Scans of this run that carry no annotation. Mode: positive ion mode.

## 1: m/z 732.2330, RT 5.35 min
73.033	11
80.059	13
87.049	15
89.065	59
90.068	3
102.073	34
111.079	3
113.066	4
117.098	6
124.087	39
131.077	7
133.093	100
134.096	7
146.101	20
155.107	14
159.110	4
168.116	6
175.106	6
177.121	40
178.125	4
199.136	4
221.150	8

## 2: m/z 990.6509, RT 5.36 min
80.059	5
87.049	13
89.065	44
102.073	18
113.066	5
117.097	8
124.087	24
131.077	10
133.093	100
134.097	7
146.101	19
155.107	13
159.110	4
168.115	9
175.106	8
177.121	51
178.125	5
190.130	4
199.136	7
219.134	4
221.150	14
265.179	5

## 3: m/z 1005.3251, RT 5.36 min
73.033	4
80.059	5
87.049	13
89.065	46
102.073	17
113.066	5
117.097	8
124.087	25
131.077	10
133.093	100
134.096	7
146.101	18
155.107	14
159.110	4
168.116	9
175.106	10
177.121	52
178.125	4
190.130	4
199.136	7
221.150	15
265.179	6

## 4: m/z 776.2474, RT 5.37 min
73.031	11
80.058	11
87.047	15
89.063	57
90.067	3
102.071	33
111.077	3
113.064	5
117.095	7
124.085	37
131.075	8
133.091	100
134.094	7
146.099	21
155.104	14
159.107	3
168.113	7
175.103	6
177.118	43
178.122	4
199.132	4
221.146	8

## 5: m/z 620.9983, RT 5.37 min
73.031	20
80.058	16
87.047	15
89.063	70
90.067	3
102.071	42
111.077	4
113.064	3
115.079	3
117.095	5
124.085	42
131.075	6
133.091	100
134.094	6
146.099	18
155.104	12
159.107	3
168.112	4
175.102	4
177.118	37
178.122	3
221.146	5

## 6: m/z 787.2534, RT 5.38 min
73.032	10
80.058	10
87.048	15
89.063	55
102.071	30
111.077	3
113.064	4
115.079	3
117.095	7
124.085	37
131.075	8
133.090	100
134.094	7
146.099	21
155.104	15
159.107	4
168.112	7
175.102	6
177.118	45
178.122	4
199.132	5
221.146	9

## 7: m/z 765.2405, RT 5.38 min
73.031	10
80.058	11
87.047	13
89.063	55
102.071	33
111.077	3
113.064	4
115.079	3
117.095	6
124.085	38
131.075	8
133.090	100
134.094	7
146.099	20
155.104	15
159.107	4
168.112	6
175.102	6
177.118	41
178.122	4
199.132	4
221.146	9

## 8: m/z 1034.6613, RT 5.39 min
80.058	4
87.047	14
89.063	46
102.071	16
113.064	6
117.095	8
124.085	24
131.075	10
133.090	100
134.094	7
146.099	19
155.104	15
159.107	4
168.113	9
175.102	10
177.118	53
178.122	5
190.126	4
199.132	8
219.130	5
221.146	15
265.173	5

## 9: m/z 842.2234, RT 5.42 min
73.026	8
80.052	8
87.041	14
89.056	52
102.063	27
113.055	5
117.086	7
124.075	36
131.065	8
133.080	100
134.084	6
146.088	22
155.092	16
159.095	4
168.100	8
175.089	7
177.105	47
178.108	4
190.112	3
199.117	6
221.129	10
265.153	3

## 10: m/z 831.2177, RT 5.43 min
73.026	9
80.051	10
87.041	14
89.056	53
102.063	29
113.055	5
115.070	3
117.086	8
124.075	36
131.065	9
133.080	100
134.084	6
146.087	23
155.092	15
159.095	4
168.100	7
175.089	6
177.104	45
178.108	4
199.116	5
221.129	10
265.153	3

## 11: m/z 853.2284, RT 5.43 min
73.026	7
80.052	8
87.041	14
89.056	52
102.063	27
113.055	5
117.086	8
124.075	35
131.065	9
133.080	100
134.084	7
146.088	21
155.092	15
159.095	4
168.100	8
175.089	7
177.105	47
178.108	4
190.112	3
199.117	5
221.129	11
265.154	3

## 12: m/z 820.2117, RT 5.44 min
73.026	8
80.051	9
87.041	15
89.056	52
102.063	29
113.055	5
115.071	4
117.086	7
124.075	37
131.065	8
133.080	100
134.084	6
146.087	21
155.092	14
159.095	4
168.100	8
175.089	5
177.105	44
178.109	4
199.117	5
221.129	9
265.153	3

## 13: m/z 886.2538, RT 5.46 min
73.026	7
80.052	7
87.041	14
89.057	49
102.064	24
113.056	5
117.087	8
124.076	33
131.066	9
133.081	100
134.085	6
146.089	22
155.094	15
159.096	4
168.101	9
175.090	7
177.106	49
178.109	4
190.113	3
199.118	6
221.130	12
265.155	4

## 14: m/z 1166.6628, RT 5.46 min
87.041	13
89.057	45
102.064	12
113.056	6
117.087	10
124.076	19
131.066	11
133.081	100
134.085	6
146.089	14
155.094	10
159.096	5
168.101	8
175.090	11
177.106	54
178.109	4
190.114	4
199.118	7
219.115	5
221.130	16
265.155	7
309.180	4

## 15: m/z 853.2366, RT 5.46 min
73.027	7
80.052	9
87.041	14
89.057	54
102.064	28
113.056	5
117.087	7
124.076	37
131.066	7
133.081	100
134.085	7
146.088	22
155.094	13
159.096	4
168.101	7
175.091	7
177.106	44
178.109	3
190.113	3
199.117	6
221.130	11
265.156	3

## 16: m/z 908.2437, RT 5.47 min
73.024	7
80.050	7
87.039	15
89.055	51
102.062	24
113.053	5
117.084	9
124.073	32
131.062	9
133.078	100
134.081	6
146.085	22
155.090	14
159.092	4
168.097	9
175.086	8
177.101	50
178.104	4
190.108	4
199.113	7
221.125	12
265.149	4

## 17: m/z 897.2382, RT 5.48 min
73.024	7
80.050	9
87.039	14
89.055	49
102.062	26
113.053	5
117.084	8
124.073	35
131.062	9
133.078	100
134.081	7
146.085	23
155.090	15
159.092	4
168.097	9
175.086	8
177.101	49
178.105	4
190.108	4
199.113	6
221.125	13
265.149	4

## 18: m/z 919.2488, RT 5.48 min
73.025	6
80.050	7
87.039	14
89.055	49
102.062	23
113.053	5
117.084	9
124.073	31
131.062	9
133.078	100
134.081	7
146.085	21
155.090	14
159.092	5
168.097	10
175.086	8
177.101	51
178.105	4
190.109	4
199.113	6
221.125	13
265.148	4

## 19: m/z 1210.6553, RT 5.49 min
87.039	12
89.055	45
102.061	10
113.053	7
117.084	10
124.073	17
131.062	12
133.078	100
134.081	7
146.085	13
155.089	10
161.107	5
168.096	9
175.086	13
177.101	56
178.105	5
190.108	5
199.114	6
219.109	5
221.125	18
265.148	7
309.172	5

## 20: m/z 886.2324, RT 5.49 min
73.025	7
80.050	8
87.039	13
89.055	49
102.061	26
113.053	5
117.084	9
124.073	33
131.062	8
133.078	100
134.081	6
146.085	23
155.089	17
159.091	4
168.096	10
175.086	9
177.101	52
178.104	4
190.108	4
199.114	7
221.124	13
265.148	4

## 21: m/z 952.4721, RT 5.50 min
73.021	5
80.046	6
87.035	13
89.050	46
102.057	21
113.048	6
117.078	8
124.067	29
131.056	9
133.072	100
134.075	6
146.078	21
155.082	14
159.084	4
168.089	9
175.078	9
177.093	51
190.100	4
199.104	7
219.099	4
221.115	14
265.136	5

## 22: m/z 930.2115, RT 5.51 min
73.021	6
80.046	7
87.035	14
89.050	49
102.057	23
113.047	6
117.079	9
124.067	30
131.056	9
133.072	100
134.075	7
146.078	22
155.082	15
159.084	4
168.089	10
175.077	9
177.093	52
178.096	4
190.099	5
199.104	7
221.115	14
265.135	5

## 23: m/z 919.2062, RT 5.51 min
73.021	5
80.046	9
87.035	14
89.050	47
102.057	24
113.047	5
117.078	8
124.067	34
131.056	9
133.072	100
134.075	6
146.078	21
155.082	14
159.085	4
168.089	10
175.077	8
177.093	50
178.097	4
190.100	4
199.104	7
221.114	14
265.136	4

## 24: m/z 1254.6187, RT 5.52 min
87.035	13
89.050	43
102.057	9
113.048	6
117.078	10
124.067	15
131.056	11
133.072	100
134.075	7
146.078	12
155.083	8
159.084	5
161.099	5
168.089	8
175.077	12
177.093	56
190.099	4
199.104	5
219.099	5
221.114	16
265.136	7
309.157	5

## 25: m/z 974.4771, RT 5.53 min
73.021	5
80.046	7
87.034	16
89.050	50
102.056	20
113.047	5
117.077	10
124.066	28
131.055	10
133.071	100
134.074	6
144.061	5
146.077	21
155.081	13
159.083	5
168.088	10
175.076	10
177.092	55
190.098	5
199.102	7
221.113	16
265.134	6

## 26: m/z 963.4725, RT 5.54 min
73.021	5
80.046	6
87.034	14
89.050	49
102.056	21
113.047	5
117.078	8
124.066	28
131.055	10
133.071	100
134.074	7
144.060	5
146.077	23
155.081	14
168.087	9
175.076	9
177.092	50
178.095	5
190.098	5
199.102	6
221.113	15
265.134	5

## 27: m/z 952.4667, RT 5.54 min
73.020	5
80.046	6
87.034	14
89.050	49
102.056	22
113.047	5
117.078	8
124.066	30
131.055	10
133.071	100
134.074	6
144.060	5
146.077	23
155.081	13
159.083	4
166.071	4
168.088	11
175.076	8
177.091	54
190.098	4
199.102	7
221.113	13

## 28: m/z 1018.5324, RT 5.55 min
73.023	5
80.049	6
87.037	16
89.053	50
102.060	18
113.050	6
117.082	10
124.071	26
131.060	10
133.075	100
134.078	6
146.082	20
155.086	12
159.089	5
166.077	5
168.093	11
175.082	9
177.098	52
190.104	5
199.109	6
221.120	15
265.143	5

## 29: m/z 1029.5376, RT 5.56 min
80.049	5
87.037	14
89.053	47
102.059	17
113.050	6
117.081	9
124.070	26
131.059	11
133.075	100
134.079	7
144.065	5
146.082	19
155.087	12
166.076	6
168.094	10
175.082	10
177.098	53
190.104	6
199.109	7
219.104	5
221.120	16
265.143	5

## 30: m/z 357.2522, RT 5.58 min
93.063	30
95.079	41
105.062	33
107.078	55
109.093	44
119.077	45
121.092	55
133.091	64
135.107	76
145.091	30
147.106	70
149.121	49
159.105	36
161.121	63
163.136	25
175.135	39
187.134	25
195.124	25
201.149	32
215.163	65
247.151	30
357.252	100

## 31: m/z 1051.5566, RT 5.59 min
80.049	5
87.038	15
89.053	49
102.060	15
113.051	6
117.082	10
124.072	23
131.061	11
133.076	100
134.079	7
144.066	9
146.083	18
155.087	9
166.077	8
168.094	11
175.084	11
177.099	52
188.089	6
190.106	6
199.111	6
221.121	18
265.144	6

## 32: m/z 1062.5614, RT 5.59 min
87.038	14
89.053	45
102.060	17
113.051	6
117.082	9
124.071	24
131.060	9
133.076	100
134.079	7
144.066	12
146.083	16
155.088	9
159.090	5
166.078	12
168.094	9
175.083	9
177.099	54
188.089	6
190.106	6
199.110	7
221.121	16
265.144	7

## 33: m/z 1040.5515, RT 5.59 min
87.038	14
89.053	46
102.060	17
113.051	5
117.082	9
124.071	25
131.060	9
133.076	100
134.078	5
144.066	11
146.083	19
155.087	13
159.089	5
161.105	5
166.078	12
168.094	10
175.083	11
177.099	53
188.088	7
199.111	8
221.122	19
265.145	6

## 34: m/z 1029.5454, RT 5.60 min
87.038	13
89.053	47
102.060	16
113.051	5
117.082	9
124.072	23
131.060	12
133.076	100
144.067	10
146.083	26
155.087	9
159.089	6
166.078	12
168.095	9
175.083	9
177.099	62
188.089	9
190.106	6
199.110	7
210.100	6
221.122	16
265.143	6

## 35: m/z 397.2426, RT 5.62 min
93.062	2
95.081	3
107.079	5
109.095	2
121.094	3
133.093	3
135.108	4
149.122	4
161.119	2
163.139	2
175.136	2
195.126	4
201.149	2
215.164	3
216.166	2
261.168	2
263.181	2
275.184	2
321.233	3
357.255	12
358.260	5
397.244	100

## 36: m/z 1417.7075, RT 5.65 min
339.257	5
357.267	100
358.270	23
359.274	4
375.277	21
376.279	5
473.241	3
749.544	4
767.557	7
768.559	4
785.564	3
847.510	5
848.512	2
865.517	5
866.522	3

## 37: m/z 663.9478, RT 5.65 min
73.026	16
80.052	14
87.041	16
89.057	63
102.064	34
117.087	6
124.076	40
131.065	8
133.081	100
134.085	6
144.072	15
146.088	19
155.093	9
166.084	12
168.101	9
175.090	5
177.106	51
178.109	5
188.096	7
190.114	5
210.109	4
221.131	11

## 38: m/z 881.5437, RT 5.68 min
87.045	2
89.061	7
124.082	3
133.086	11
146.095	2
166.092	3
177.113	6
245.154	2
331.263	3
337.255	6
339.268	7
340.273	3
355.264	100
356.268	29
357.279	82
358.283	21
359.288	3
373.275	76
374.277	21
375.286	5
391.285	7
783.575	2

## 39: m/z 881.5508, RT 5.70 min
87.045	4
89.061	12
102.068	5
124.081	6
133.087	24
144.078	5
146.094	3
155.099	3
166.090	6
175.099	3
177.114	12
221.140	4
337.255	6
339.273	6
355.266	100
356.269	24
357.282	80
358.285	20
373.277	73
374.280	22
375.289	6
391.287	5

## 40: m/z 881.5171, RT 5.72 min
87.041	14
89.058	39
102.065	10
113.057	10
124.078	24
131.066	10
133.082	100
134.086	11
144.072	17
146.090	20
166.086	19
168.101	11
175.091	11
177.107	49
188.097	15
355.254	79
356.256	20
357.269	92
358.273	27
373.264	91
374.267	24
391.273	12

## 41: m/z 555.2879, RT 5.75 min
73.026	31
80.052	18
85.025	17
87.041	13
89.056	85
102.064	50
124.075	41
130.081	16
133.081	100
144.071	16
146.088	22
166.082	21
177.105	48
221.128	13
333.192	16
357.266	13
395.211	21
413.219	24
493.172	17
511.181	20
529.194	17
555.288	85

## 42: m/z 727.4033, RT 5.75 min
73.026	14
80.051	11
87.041	19
89.056	68
101.055	6
102.064	33
115.071	7
117.087	8
124.076	40
131.065	9
133.080	100
134.084	9
144.071	18
146.088	26
155.093	10
166.083	16
168.100	9
175.089	9
177.105	50
188.095	15
221.130	14
232.120	6

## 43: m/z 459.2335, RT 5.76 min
73.025	12
89.056	8
102.062	7
107.081	6
115.069	8
121.095	7
123.036	9
123.077	10
124.075	10
159.110	6
162.106	100
163.106	12
165.084	9
167.064	5
169.079	8
180.092	7
181.077	10
255.113	6
298.136	7
309.147	7
363.287	5
400.167	10

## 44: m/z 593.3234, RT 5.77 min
73.028	6
80.053	4
87.043	4
89.058	16
102.066	8
124.076	13
133.083	18
144.074	3
146.092	3
166.086	4
177.109	9
180.099	100
181.102	12
303.165	45
304.168	9
343.159	16
344.166	9
345.172	3
468.241	7
469.247	3

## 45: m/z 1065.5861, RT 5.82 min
89.061	3
133.086	7
177.113	4
180.102	14
303.171	100
304.175	17
305.179	3
313.154	6
325.153	4
468.251	15
469.255	4
593.334	29
594.337	10
595.342	3
615.317	35
616.321	13
617.321	3

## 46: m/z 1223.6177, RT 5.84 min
133.086	3
303.173	3
347.132	3
365.144	3
508.213	8
615.319	6
617.296	5
631.286	100
632.289	41
633.292	9
634.294	2
635.280	3
637.300	9
1223.615	42

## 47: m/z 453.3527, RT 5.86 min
107.084	6
121.100	7
159.115	8
161.130	7
173.131	7
199.146	21
201.163	7
211.147	7
213.162	13
215.177	7
225.161	9
253.191	8
265.193	12
281.223	33
282.227	9
307.239	54
308.242	15
325.249	100
326.253	27
343.259	20
363.301	9
381.311	10

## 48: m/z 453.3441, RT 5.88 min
109.098	9
157.097	7
159.112	11
161.128	7
173.128	9
185.126	7
197.127	7
199.142	24
211.141	8
213.157	17
215.173	8
225.157	13
227.173	7
265.187	16
281.218	44
282.221	9
307.233	61
308.236	17
325.243	100
326.246	27
343.253	18
363.294	11

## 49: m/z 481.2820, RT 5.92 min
89.057	15
95.084	22
109.099	17
119.083	15
121.098	19
123.078	16
133.098	18
145.097	14
159.114	22
161.127	24
162.109	22
173.128	18
187.143	14
201.158	18
213.160	23
215.174	24
365.312	48
366.312	19
383.319	45
401.331	13
463.275	100
464.280	29

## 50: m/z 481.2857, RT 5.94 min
103.037	5
121.099	4
123.078	4
145.097	5
147.113	5
159.113	5
161.129	4
162.109	100
173.130	5
199.143	4
201.157	4
227.174	6
255.204	7
324.155	6
342.169	4
365.313	10
366.313	4
383.322	14
384.325	4
426.183	15
463.277	18
464.280	6

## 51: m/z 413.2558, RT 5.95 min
119.083	9
121.098	10
123.038	12
133.098	10
145.098	23
147.113	15
157.098	8
159.113	20
161.129	14
165.086	8
171.112	7
185.130	9
199.143	7
209.074	12
213.160	20
215.177	9
227.173	9
255.112	9
255.204	13
319.220	9
367.295	8
413.256	100

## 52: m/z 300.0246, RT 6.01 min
177.020	3
201.020	3
257.008	20
258.011	3
285.003	100
286.005	18
287.001	5
300.027	11

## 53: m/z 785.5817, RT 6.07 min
133.085	3
135.115	3
147.115	2
161.130	2
221.150	2
247.166	2
261.182	2
321.254	3
339.264	17
340.267	5
355.259	3
357.274	100
358.278	29
359.280	4
373.268	3
375.285	9
376.287	3

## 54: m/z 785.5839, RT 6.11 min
89.060	3
133.084	4
145.100	4
215.177	4
245.151	3
309.255	57
310.258	25
311.261	4
327.265	4
337.251	21
338.253	12
339.261	3
355.260	83
356.263	45
357.273	15
358.275	3
373.270	100
374.273	52
375.278	9
391.281	43
392.284	25
393.286	4

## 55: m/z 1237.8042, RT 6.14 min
141.052	2
155.068	8
173.079	3
191.090	2
205.107	2
249.131	3
309.255	7
310.258	2
337.247	5
355.259	17
356.264	5
373.269	51
374.275	14
375.280	3
391.281	100
392.285	25

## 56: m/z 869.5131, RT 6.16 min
89.060	4
97.064	2
113.058	3
123.037	3
123.080	3
133.084	8
146.093	3
166.089	3
169.082	3
177.111	5
188.103	3
209.114	3
357.277	5
373.271	3
374.279	3
391.282	3
411.247	43
412.251	11
413.263	100
414.265	31
415.275	17
431.271	5

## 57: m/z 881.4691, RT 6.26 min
123.078	9
133.086	12
180.099	30
287.135	45
288.138	13
289.152	19
299.136	48
301.153	64
302.154	10
303.166	100
304.169	20
454.229	28
455.235	10
464.214	10
466.227	19
579.307	28
580.311	12
589.299	29
590.302	12
591.309	25
756.390	20
757.388	13

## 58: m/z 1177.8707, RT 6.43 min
339.264	12
340.268	3
357.275	100
358.278	51
359.281	6
375.285	35
376.288	10
393.295	4
767.573	6
768.576	3
785.583	28
786.586	17
787.590	5

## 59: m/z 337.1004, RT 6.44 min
95.085	8
105.069	9
107.084	11
119.083	10
133.100	10
145.099	15
147.115	10
149.131	9
159.115	18
173.130	9
199.145	11
201.161	9
211.145	10
213.162	13
225.161	13
227.177	14
241.193	11
265.192	12
279.207	8
321.254	100
322.256	11
337.101	68

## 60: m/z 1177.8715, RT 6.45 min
195.135	2
321.254	2
339.264	14
340.268	4
357.275	100
358.278	56
359.281	7
375.285	36
376.288	10
393.295	4
767.572	6
768.576	3
785.583	27
786.586	16
787.589	4

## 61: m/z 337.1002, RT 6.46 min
107.085	13
119.085	18
145.099	25
147.116	13
157.100	14
159.115	36
161.131	17
171.115	16
173.133	22
185.131	15
199.145	14
211.144	18
213.160	19
215.177	13
225.160	16
227.177	21
239.173	16
279.205	17
319.236	17
321.254	100
322.257	14
337.099	33

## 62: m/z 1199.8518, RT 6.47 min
413.261	23
414.265	6
415.277	100
416.281	25
417.284	4
433.288	16
434.292	4
807.565	18
808.568	9
809.569	3

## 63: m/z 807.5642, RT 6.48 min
357.275	12
358.278	4
413.261	61
414.265	17
415.277	100
416.281	28
417.283	3
433.288	14
434.291	4
608.412	2

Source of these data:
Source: Homo sapiens
MS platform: maXis
This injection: material: feces (swab extract); extract: 90% ethanol, resuspended in 50% methanol; method: C18 RP-UHPLC, positive ESI, Bruker maXis Impact HD
Data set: feeding study
